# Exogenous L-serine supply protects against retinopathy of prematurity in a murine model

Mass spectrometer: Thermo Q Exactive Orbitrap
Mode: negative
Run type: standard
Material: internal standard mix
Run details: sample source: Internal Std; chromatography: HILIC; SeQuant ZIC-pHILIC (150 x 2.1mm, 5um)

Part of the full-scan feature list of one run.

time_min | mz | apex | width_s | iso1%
11.62 | 229.0830 | 8.5e3 | 38 | -
11.62 | 303.1237 | 8.2e3 | 13 | -
11.62 | 158.0709 | 7.2e3 | 11 | -
11.62 | 132.0382 | 6.6e3 | 29 | -
11.65 | 426.0208 | 2.6e4 | 20 | -
11.65 | 156.0552 | 1.0e4 | 45 | -
11.65 | 191.0924 | 8.9e3 | 46 | -
11.67 | 147.0290 | 1.6e4 | 8 | -
11.67 | 277.1433 | 7.2e3 | 157 | -
11.69 | 94.9957 | 2.1e4 | 13 | -
11.69 | 130.0495 | 8.3e3 | 14 | -
11.72 | 82.0398 | 3.2e4 | 42 | -
11.72 | 135.9695 | 5.6e3 | 12 | -
11.74 | 147.0661 | 3.4e4 | 40 | -
11.74 | 144.0552 | 2.0e4 | 42 | -
11.74 | 190.0719 | 1.9e4 | 42 | -
11.74 | 161.0455 | 1.7e4 | 26 | -
11.74 | 213.0880 | 1.6e4 | 64 | -
11.74 | 216.0877 | 1.5e4 | 40 | -
11.74 | 174.0658 | 1.0e4 | 59 | -
11.74 | 111.0550 | 1.0e4 | 40 | -
11.74 | 97.0394 | 9.6e3 | 32 | -
11.74 | 164.0814 | 8.7e3 | 45 | -
11.74 | 139.0498 | 6.1e3 | 43 | -
11.76 | 123.0550 | 2.9e4 | 59 | -
11.76 | 177.0767 | 2.3e4 | 52 | -
11.76 | 138.0658 | 1.6e4 | 52 | -
11.76 | 225.0881 | 1.4e4 | 36 | -
11.76 | 183.0662 | 1.2e4 | 40 | -
11.76 | 214.0720 | 1.2e4 | 40 | -
11.76 | 161.0818 | 1.2e4 | 31 | -
11.76 | 252.0990 | 7.6e3 | 31 | -
11.76 | 180.0764 | 6.1e3 | 40 | -
11.76 | 232.0826 | 6.0e3 | 31 | -
11.76 | 242.1034 | 5.6e3 | 43 | -
11.79 | 94.9627 | 2.3e4 | 7 | -
11.79 | 173.0819 | 1.4e4 | 33 | -
11.81 | 124.0502 | 2.3e4 | 64 | -
11.81 | 160.0501 | 1.9e4 | 56 | -
11.81 | 188.9642 | 1.5e4 | 58 | -
11.81 | 172.9985 | 1.1e4 | 36 | -
11.81 | 150.9366 | 1.0e4 | 34 | -
11.81 | 228.9141 | 1.0e4 | 32 | -
11.81 | 154.9639 | 9.4e3 | 10 | -
11.81 | 137.0342 | 8.9e3 | 33 | -
11.81 | 86.0315 | 5.6e3 | 28 | -
11.81 | 175.9528 | 5.5e3 | 43 | -
11.81 | 190.9292 | 5.5e3 | 28 | -
11.83 | 156.9428 | 3.5e4 | 44 | -
11.83 | 229.0105 | 1.5e4 | 18 | -
11.83 | 244.9045 | 1.2e4 | 35 | -
11.83 | 238.8875 | 6.9e3 | 32 | -
11.83 | 166.9559 | 6.4e3 | 38 | -
11.83 | 84.0190 | 5.9e3 | 29 | -
11.83 | 268.9068 | 5.9e3 | 33 | -
11.86 | 94.9623 | 2.4e4 | 5 | -
11.86 | 172.9153 | 1.4e4 | 36 | -
11.86 | 262.9062 | 1.1e4 | 25 | -
11.86 | 76.9565 | 6.3e3 | 40 | -
11.86 | 300.9029 | 5.5e3 | 33 | -
11.88 | 175.0611 | 2.8e4 | 40 | -
11.88 | 108.0189 | 2.7e4 | 29 | -
11.88 | 162.0658 | 2.4e4 | 42 | -
11.88 | 149.0454 | 2.3e4 | 43 | -
11.88 | 95.0238 | 2.1e4 | 40 | -
11.88 | 187.0611 | 1.9e4 | 32 | -
11.88 | 121.0393 | 1.9e4 | 31 | -
11.88 | 202.0720 | 1.9e4 | 35 | -
11.88 | 173.0454 | 1.5e4 | 33 | -
11.88 | 162.0770 | 1.4e4 | 33 | -
11.88 | 210.0771 | 1.4e4 | 49 | -
11.88 | 119.0236 | 1.3e4 | 35 | -
11.88 | 93.0082 | 1.2e4 | 31 | -
11.88 | 174.0770 | 1.2e4 | 25 | -
11.88 | 188.0563 | 1.2e4 | 38 | -
11.88 | 166.0607 | 1.1e4 | 35 | -
11.88 | 117.0192 | 1.1e4 | 25 | -
11.88 | 135.0549 | 9.7e3 | 40 | -
11.88 | 146.0538 | 9.0e3 | 46 | -
11.88 | 148.0614 | 8.9e3 | 33 | -
11.88 | 193.0716 | 8.9e3 | 46 | -
11.88 | 135.0661 | 8.7e3 | 32 | -
11.88 | 164.0451 | 8.5e3 | 29 | -
11.88 | 160.0614 | 8.4e3 | 36 | -
11.88 | 142.0396 | 8.2e3 | 45 | -
11.88 | 176.0815 | 7.8e3 | 52 | -
11.88 | 137.0454 | 7.2e3 | 36 | -
11.88 | 78.3832 | 7.2e3 | 46 | -
11.88 | 159.0297 | 7.2e3 | 43 | -
11.88 | 98.0346 | 7.0e3 | 24 | -
11.88 | 256.9131 | 6.5e3 | 28 | -
11.88 | 88.4871 | 6.1e3 | 28 | -
11.90 | 212.0928 | 1.0e4 | 45 | -
11.90 | 237.0881 | 7.9e3 | 36 | -
11.90 | 230.1034 | 7.5e3 | 46 | -
11.90 | 143.0348 | 6.8e3 | 63 | -
11.92 | 94.9629 | 2.1e4 | 20 | -
11.92 | 147.0290 | 1.7e4 | 7 | -
11.92 | 106.0203 | 8.7e3 | 18 | -
11.92 | 154.9816 | 6.7e3 | 15 | -
